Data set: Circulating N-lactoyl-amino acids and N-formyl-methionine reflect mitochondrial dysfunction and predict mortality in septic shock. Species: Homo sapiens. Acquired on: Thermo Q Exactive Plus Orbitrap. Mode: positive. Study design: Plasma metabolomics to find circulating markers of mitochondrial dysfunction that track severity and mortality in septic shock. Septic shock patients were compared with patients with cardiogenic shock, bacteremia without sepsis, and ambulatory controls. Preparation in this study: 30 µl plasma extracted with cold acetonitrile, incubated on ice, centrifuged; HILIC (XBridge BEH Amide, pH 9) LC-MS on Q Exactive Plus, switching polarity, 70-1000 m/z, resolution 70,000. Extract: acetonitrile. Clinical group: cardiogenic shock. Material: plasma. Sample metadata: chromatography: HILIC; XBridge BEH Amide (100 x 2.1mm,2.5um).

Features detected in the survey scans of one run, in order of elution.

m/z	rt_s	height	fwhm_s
143.081	179	8.2e4	18
201.112	179	7.5e4	11
188.054	179	7.1e4	9
268.943	179	4.8e4	8
155.064	179	4.2e4	7
140.068	179	3.5e4	18
537.171	180	8.5e5	11
283.103	180	1.6e5	12
851.337	180	1.2e5	12
101.071	180	7.1e4	61
430.161	180	4.4e4	18
149.071	180	3.4e4	17
218.117	180	3.1e4	7
202.086	180	3.0e4	12
553.145	181	2.7e5	10
141.139	181	1.2e5	8
359.124	181	1.1e5	20
110.071	181	6.1e4	47
819.871	181	5.6e4	10
472.303	181	4.6e4	11
243.134	181	4.3e4	12
207.104	181	4.3e4	15
155.070	181	3.4e4	17
857.826	181	3.2e4	6
554.185	181	3.1e4	7
180.065	182	5.9e5	29
151.061	182	4.3e5	11
154.061	182	4.2e5	12
305.085	182	4.1e5	11
308.085	182	3.9e5	10
286.103	182	2.7e5	12
307.045	182	1.9e5	12
321.059	182	1.6e5	11
559.153	182	1.6e5	8
136.062	182	1.2e5	16
836.898	182	1.2e5	10
665.244	182	9.5e4	14
805.253	182	7.6e4	7
687.227	182	7.5e4	11
575.127	182	6.7e4	10
605.236	182	6.3e4	11
288.087	182	4.8e4	27
841.852	182	4.3e4	9
139.087	182	3.7e4	29
295.106	182	3.1e4	12
291.071	183	6.0e5	12
279.131	183	2.7e5	9
145.076	183	7.8e4	11
500.178	183	5.9e4	12
246.108	183	5.0e4	7
224.125	183	4.4e4	9
375.098	183	3.1e4	14
139.075	183	3.0e4	7
599.249	183	3.0e4	10
470.129	185	8.2e4	7
264.106	185	4.6e4	36
583.756	185	4.3e4	11
341.157	185	3.9e4	9
135.997	185	3.7e4	14
405.128	186	2.7e5	6
492.111	186	5.2e4	7
308.183	186	3.6e4	5
528.316	186	3.2e4	10
977.891	186	3.0e4	6
224.029	187	2.7e5	7
174.102	187	2.6e5	7
200.054	187	2.5e5	6
104.992	187	1.6e5	11
160.025	187	1.2e5	6
188.176	187	5.1e4	38
301.132	187	4.8e4	9
240.003	187	4.8e4	6
286.185	187	3.4e4	5
181.009	188	2.6e5	6
113.034	188	1.8e5	7
319.136	188	8.9e4	10
296.169	188	5.3e4	7
127.123	190	7.8e4	6
122.060	190	3.5e4	60
94.065	190	3.3e4	14
71.060	190	3.3e4	26
105.034	191	6.3e5	26
247.144	191	3.7e5	12
383.146	191	2.8e5	5
325.017	191	2.3e5	6
195.099	191	2.2e5	6
138.054	191	1.7e5	11
272.086	191	1.4e5	5
110.035	191	1.2e5	8
119.035	191	9.9e4	6
289.041	191	9.0e4	4
379.193	191	6.5e4	5
340.991	191	6.4e4	4
82.052	191	6.4e4	49
233.092	191	5.7e4	11
481.067	191	4.8e4	5
186.112	191	4.1e4	5
80.948	192	4.6e5	14
257.113	192	3.3e5	8
267.059	192	3.3e5	5
274.201	192	2.4e5	11
456.310	192	2.3e5	7
82.945	192	2.0e5	7
96.922	192	1.6e5	12
186.076	192	1.1e5	5
96.008	192	8.3e4	8
158.118	192	8.2e4	4
479.201	192	6.4e4	4
209.117	192	4.7e4	5
370.171	193	2.6e5	7
193.163	193	2.1e5	5
370.208	193	1.3e5	12
98.919	193	5.3e4	15
249.107	194	7.0e5	7
152.022	194	3.0e5	8
99.042	194	1.8e5	6
568.095	194	1.5e5	9
392.156	194	1.0e5	12
100.076	195	6.0e5	13
112.050	195	5.9e5	12
371.167	195	5.6e5	8
339.140	195	2.6e5	8
117.048	195	2.1e5	7
226.082	195	2.0e5	11
153.058	195	1.1e5	12
302.196	195	8.8e4	9
71.048	195	8.1e4	9
72.044	195	7.6e4	17
329.005	197	5.5e4	18
86.071	198	2.8e5	6
258.108	198	2.2e5	11
279.131	198	9.2e4	7
360.201	198	7.2e4	38
198.862	198	4.7e4	11
114.074	199	6.9e5	12
155.092	199	1.2e5	11
364.161	199	7.6e4	11
114.025	200	8.4e5	11
104.107	200	1.1e5	38
114.081	201	5.5e5	7
114.085	201	1.7e5	5
330.227	201	1.4e5	13
457.032	201	8.1e4	9
356.192	201	5.6e4	5
127.123	202	9.4e4	5
102.066	204	5.5e4	21
181.086	204	5.0e4	8
403.175	204	3.4e4	8
101.017	205	7.2e5	21
248.111	205	6.5e5	9
201.102	205	5.3e5	12
312.130	205	4.3e5	7
188.070	205	3.7e5	12
229.097	205	3.0e5	12
205.097	205	3.0e5	11
297.138	205	2.0e5	9
142.086	205	1.7e5	10
272.185	205	1.2e5	12
180.088	205	1.2e5	7
114.076	205	1.1e5	5
133.049	205	8.0e4	8
158.045	205	7.9e4	14
720.849	205	7.7e4	7
153.066	205	7.4e4	31
703.823	205	7.0e4	7
514.337	205	6.8e4	10
286.143	205	6.5e4	9
220.137	205	5.8e4	5
216.159	205	5.4e4	5
223.096	205	5.1e4	10
97.028	205	4.8e4	9
243.128	205	4.4e4	11
783.572	205	4.2e4	14
132.081	205	4.1e4	8
784.580	205	3.6e4	13
88.076	206	4.3e5	55
257.149	206	4.2e5	12
116.118	206	3.9e5	5
175.053	206	2.4e5	8
111.055	206	1.8e5	61
229.082	206	1.5e5	8
121.040	206	1.5e5	17
186.185	206	1.4e5	5
122.096	206	1.4e5	14
160.133	206	9.7e4	10
297.154	206	8.5e4	10
156.077	206	7.9e4	10
105.090	206	6.2e4	24
299.236	206	6.2e4	6
164.057	206	6.1e4	9
275.142	206	5.5e4	14
285.257	206	5.3e4	5
211.071	206	5.1e4	9
212.074	206	4.2e4	8
160.054	207	5.1e5	6
152.057	207	1.8e5	8
174.055	207	9.1e4	10
83.085	207	9.1e4	8
94.065	207	8.7e4	14
181.061	207	6.8e4	10
